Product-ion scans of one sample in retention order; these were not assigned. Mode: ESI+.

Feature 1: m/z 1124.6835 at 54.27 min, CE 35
mz:994.630, height:69 / mz:995.653, height:51 / mz:1038.626, height:36 / mz:1065.681, height:999 / mz:1066.636, height:807 / mz:1095.630, height:35 / mz:1105.668, height:221 / mz:1106.636, height:220

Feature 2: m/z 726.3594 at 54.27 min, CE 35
mz:403.080, height:46 / mz:464.277, height:37 / mz:475.508, height:75 / mz:499.381, height:44 / mz:537.575, height:44 / mz:541.577, height:51 / mz:551.115, height:54 / mz:583.389, height:88 / mz:595.468, height:73 / mz:596.429, height:999 / mz:597.506, height:168 / mz:608.243, height:218 / mz:609.192, height:347 / mz:613.480, height:475 / mz:614.502, height:110 / mz:627.249, height:65 / mz:679.712, height:62 / mz:689.166, height:46 / mz:690.698, height:86 / mz:703.920, height:72 / mz:707.524, height:333 / mz:708.243, height:812

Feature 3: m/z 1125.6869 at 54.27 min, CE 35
mz:995.678, height:70 / mz:996.638, height:43 / mz:1066.624, height:999 / mz:1067.645, height:749 / mz:1096.641, height:31 / mz:1106.652, height:225 / mz:1107.673, height:189

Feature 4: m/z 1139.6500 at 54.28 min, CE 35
mz:1010.635, height:47 / mz:1080.979, height:83 / mz:1081.613, height:999 / mz:1111.584, height:37 / mz:1121.611, height:407

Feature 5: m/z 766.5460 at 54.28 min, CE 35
mz:255.293, height:72 / mz:335.243, height:144 / mz:489.236, height:105 / mz:500.517, height:44 / mz:540.297, height:50 / mz:541.308, height:52 / mz:569.304, height:88 / mz:585.563, height:55 / mz:587.474, height:999 / mz:626.442, height:50 / mz:637.450, height:69 / mz:649.243, height:56 / mz:653.472, height:55 / mz:654.505, height:299 / mz:656.404, height:78 / mz:720.900, height:44 / mz:731.266, height:130 / mz:732.156, height:84 / mz:739.586, height:48 / mz:748.271, height:44 / mz:749.491, height:111 / mz:750.198, height:49

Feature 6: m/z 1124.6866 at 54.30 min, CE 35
mz:994.585, height:66 / mz:995.632, height:71 / mz:1037.724, height:30 / mz:1038.775, height:44 / mz:1065.688, height:850 / mz:1066.672, height:999 / mz:1096.746, height:36 / mz:1105.660, height:181 / mz:1106.686, height:254

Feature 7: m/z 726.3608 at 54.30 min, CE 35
mz:247.306, height:63 / mz:302.195, height:70 / mz:308.850, height:92 / mz:318.375, height:68 / mz:399.870, height:75 / mz:419.164, height:90 / mz:475.255, height:127 / mz:516.263, height:36 / mz:596.409, height:999 / mz:597.356, height:42 / mz:608.398, height:96 / mz:609.381, height:453 / mz:613.642, height:357 / mz:614.658, height:152 / mz:626.910, height:40 / mz:656.088, height:37 / mz:667.355, height:121 / mz:679.560, height:45 / mz:685.416, height:161 / mz:707.918, height:866 / mz:708.772, height:73

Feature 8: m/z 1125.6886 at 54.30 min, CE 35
mz:995.641, height:61 / mz:996.629, height:41 / mz:1038.718, height:33 / mz:1066.664, height:999 / mz:1067.663, height:539 / mz:1106.649, height:217 / mz:1107.759, height:168

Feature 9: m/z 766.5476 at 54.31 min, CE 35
mz:309.290, height:60 / mz:335.346, height:56 / mz:371.115, height:43 / mz:409.453, height:47 / mz:486.267, height:37 / mz:503.094, height:62 / mz:540.442, height:48 / mz:556.282, height:38 / mz:561.649, height:65 / mz:569.603, height:103 / mz:587.476, height:999 / mz:653.512, height:83 / mz:654.761, height:174 / mz:655.809, height:103 / mz:656.591, height:101 / mz:669.807, height:66 / mz:671.422, height:44 / mz:731.225, height:137 / mz:735.267, height:55 / mz:747.636, height:72 / mz:748.495, height:129 / mz:757.458, height:48

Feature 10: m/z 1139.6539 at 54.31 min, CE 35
mz:1010.517, height:42 / mz:1081.556, height:999 / mz:1121.570, height:388

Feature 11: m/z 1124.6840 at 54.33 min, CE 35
mz:994.600, height:70 / mz:995.686, height:59 / mz:1037.683, height:39 / mz:1038.667, height:34 / mz:1065.686, height:999 / mz:1066.647, height:866 / mz:1095.656, height:35 / mz:1096.696, height:33 / mz:1105.675, height:254 / mz:1106.705, height:200

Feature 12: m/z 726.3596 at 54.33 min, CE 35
mz:311.051, height:80 / mz:386.054, height:103 / mz:426.157, height:124 / mz:442.290, height:98 / mz:529.042, height:76 / mz:564.642, height:136 / mz:596.367, height:999 / mz:597.807, height:170 / mz:608.347, height:155 / mz:609.319, height:832 / mz:613.384, height:589 / mz:623.949, height:81 / mz:627.510, height:63 / mz:629.818, height:63 / mz:638.937, height:203 / mz:679.335, height:248 / mz:680.478, height:69 / mz:686.474, height:124 / mz:707.423, height:430 / mz:708.298, height:548 / mz:709.435, height:63 / mz:716.485, height:68

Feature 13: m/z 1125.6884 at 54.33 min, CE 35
mz:864.336, height:45 / mz:995.627, height:85 / mz:996.569, height:57 / mz:1038.694, height:37 / mz:1039.778, height:36 / mz:1066.074, height:267 / mz:1066.701, height:999 / mz:1067.657, height:913 / mz:1096.598, height:42 / mz:1097.709, height:39 / mz:1106.646, height:290 / mz:1107.667, height:214

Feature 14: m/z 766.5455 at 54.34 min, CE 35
mz:335.289, height:37 / mz:372.130, height:33 / mz:430.685, height:35 / mz:540.381, height:54 / mz:541.335, height:40 / mz:569.343, height:152 / mz:587.447, height:999 / mz:637.510, height:51 / mz:651.538, height:31 / mz:653.450, height:99 / mz:654.439, height:39 / mz:655.373, height:62 / mz:656.559, height:49 / mz:661.224, height:47 / mz:681.208, height:35 / mz:720.149, height:78 / mz:731.343, height:123 / mz:748.416, height:96 / mz:749.284, height:64

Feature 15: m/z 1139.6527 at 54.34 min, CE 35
mz:1010.616, height:42 / mz:1053.645, height:34 / mz:1081.003, height:94 / mz:1081.649, height:999 / mz:1111.563, height:36 / mz:1121.609, height:395

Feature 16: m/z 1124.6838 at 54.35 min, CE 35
mz:994.630, height:72 / mz:995.661, height:72 / mz:1038.683, height:44 / mz:1065.696, height:999 / mz:1066.659, height:982 / mz:1095.628, height:43 / mz:1096.765, height:36 / mz:1105.683, height:209 / mz:1106.665, height:245

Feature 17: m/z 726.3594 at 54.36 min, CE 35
mz:427.342, height:34 / mz:447.170, height:42 / mz:475.183, height:48 / mz:499.454, height:45 / mz:513.276, height:50 / mz:514.394, height:73 / mz:529.324, height:36 / mz:595.386, height:187 / mz:596.492, height:999 / mz:597.470, height:73 / mz:608.467, height:101 / mz:609.273, height:214 / mz:613.496, height:287 / mz:679.841, height:32 / mz:689.074, height:31 / mz:707.421, height:187 / mz:708.303, height:655 / mz:717.215, height:38

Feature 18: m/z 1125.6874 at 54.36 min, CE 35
mz:995.506, height:96 / mz:996.584, height:55 / mz:1038.673, height:38 / mz:1065.964, height:157 / mz:1066.685, height:999 / mz:1067.647, height:807 / mz:1096.629, height:42 / mz:1097.735, height:33 / mz:1106.691, height:277 / mz:1107.723, height:210

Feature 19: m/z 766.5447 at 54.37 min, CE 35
mz:227.224, height:31 / mz:247.720, height:31 / mz:335.339, height:70 / mz:361.251, height:32 / mz:462.893, height:32 / mz:482.483, height:34 / mz:489.324, height:42 / mz:495.441, height:32 / mz:569.447, height:206 / mz:570.506, height:32 / mz:587.489, height:999 / mz:604.767, height:30 / mz:636.841, height:41 / mz:651.305, height:34 / mz:653.709, height:147 / mz:654.543, height:139 / mz:656.572, height:110 / mz:713.171, height:30 / mz:717.566, height:39 / mz:730.603, height:50 / mz:731.322, height:67 / mz:748.309, height:64

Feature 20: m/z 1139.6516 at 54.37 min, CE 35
mz:1010.595, height:44 / mz:1081.559, height:999 / mz:1121.585, height:375

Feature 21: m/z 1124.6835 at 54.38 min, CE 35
mz:994.592, height:56 / mz:995.653, height:74 / mz:1038.675, height:38 / mz:1065.656, height:731 / mz:1066.622, height:999 / mz:1096.660, height:38 / mz:1105.627, height:171 / mz:1106.632, height:253

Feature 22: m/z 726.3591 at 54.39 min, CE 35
mz:301.332, height:65 / mz:375.242, height:48 / mz:401.171, height:112 / mz:475.050, height:120 / mz:499.346, height:46 / mz:550.692, height:57 / mz:578.005, height:103 / mz:595.630, height:183 / mz:596.432, height:999 / mz:597.597, height:72 / mz:608.192, height:221 / mz:609.322, height:271 / mz:613.362, height:371 / mz:640.546, height:82 / mz:641.465, height:65 / mz:658.318, height:63 / mz:661.501, height:85 / mz:665.501, height:84 / mz:679.405, height:318 / mz:694.254, height:48 / mz:707.411, height:238 / mz:708.439, height:579

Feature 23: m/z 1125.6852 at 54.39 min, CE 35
mz:995.605, height:51 / mz:996.643, height:67 / mz:1039.724, height:32 / mz:1066.579, height:727 / mz:1067.654, height:999 / mz:1097.771, height:33 / mz:1106.643, height:163 / mz:1107.664, height:316

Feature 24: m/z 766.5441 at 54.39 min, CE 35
mz:299.263, height:77 / mz:335.299, height:59 / mz:434.434, height:38 / mz:477.554, height:43 / mz:483.432, height:52 / mz:489.060, height:53 / mz:499.509, height:60 / mz:506.296, height:38 / mz:540.311, height:143 / mz:554.051, height:73 / mz:564.982, height:71 / mz:569.480, height:249 / mz:587.409, height:999 / mz:588.142, height:38 / mz:653.382, height:158 / mz:654.460, height:91 / mz:655.473, height:66 / mz:656.417, height:131 / mz:669.196, height:44 / mz:731.318, height:206 / mz:735.104, height:49 / mz:748.683, height:67

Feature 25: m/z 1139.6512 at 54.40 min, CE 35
mz:1010.529, height:39 / mz:1053.479, height:33 / mz:1081.539, height:999 / mz:1121.539, height:356

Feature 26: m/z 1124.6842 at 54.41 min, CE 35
mz:994.580, height:60 / mz:995.649, height:69 / mz:1037.650, height:34 / mz:1065.657, height:805 / mz:1066.633, height:999 / mz:1096.604, height:37 / mz:1105.686, height:147 / mz:1106.744, height:254

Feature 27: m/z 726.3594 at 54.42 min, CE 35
mz:353.179, height:35 / mz:363.338, height:90 / mz:553.348, height:106 / mz:583.709, height:54 / mz:586.417, height:36 / mz:596.484, height:999 / mz:597.972, height:41 / mz:608.360, height:95 / mz:609.138, height:339 / mz:613.429, height:221 / mz:614.651, height:107 / mz:623.701, height:46 / mz:625.548, height:34 / mz:628.286, height:37 / mz:673.306, height:61 / mz:679.783, height:46 / mz:680.493, height:56 / mz:694.770, height:85 / mz:701.237, height:40 / mz:707.807, height:285 / mz:708.519, height:341 / mz:709.354, height:40

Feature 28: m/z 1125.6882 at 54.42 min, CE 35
mz:995.629, height:69 / mz:996.637, height:64 / mz:1038.848, height:30 / mz:1065.896, height:106 / mz:1066.703, height:999 / mz:1067.665, height:883 / mz:1096.619, height:38 / mz:1106.667, height:253 / mz:1107.789, height:233

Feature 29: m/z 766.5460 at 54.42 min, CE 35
mz:326.842, height:43 / mz:335.143, height:110 / mz:489.163, height:72 / mz:491.250, height:41 / mz:541.188, height:47 / mz:555.674, height:38 / mz:558.017, height:41 / mz:565.514, height:40 / mz:569.594, height:132 / mz:587.470, height:999 / mz:627.440, height:53 / mz:635.488, height:68 / mz:637.459, height:52 / mz:639.392, height:39 / mz:653.630, height:47 / mz:654.430, height:101 / mz:655.648, height:101 / mz:656.428, height:203 / mz:692.099, height:45 / mz:707.433, height:51 / mz:731.330, height:93 / mz:748.373, height:73

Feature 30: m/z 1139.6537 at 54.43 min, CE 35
mz:1010.607, height:41 / mz:1053.620, height:33 / mz:1081.609, height:999 / mz:1121.671, height:396

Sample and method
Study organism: Brassica oleracea var. capitata
MS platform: LTQ-FT (Thermo Fisher Scientific)
Sample: cultivar: Kanpachi; organism: Brassica oleracea var. capitata; tissue: leaf
Data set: Comparison of leaf metabolites among cabbage varieties
Repository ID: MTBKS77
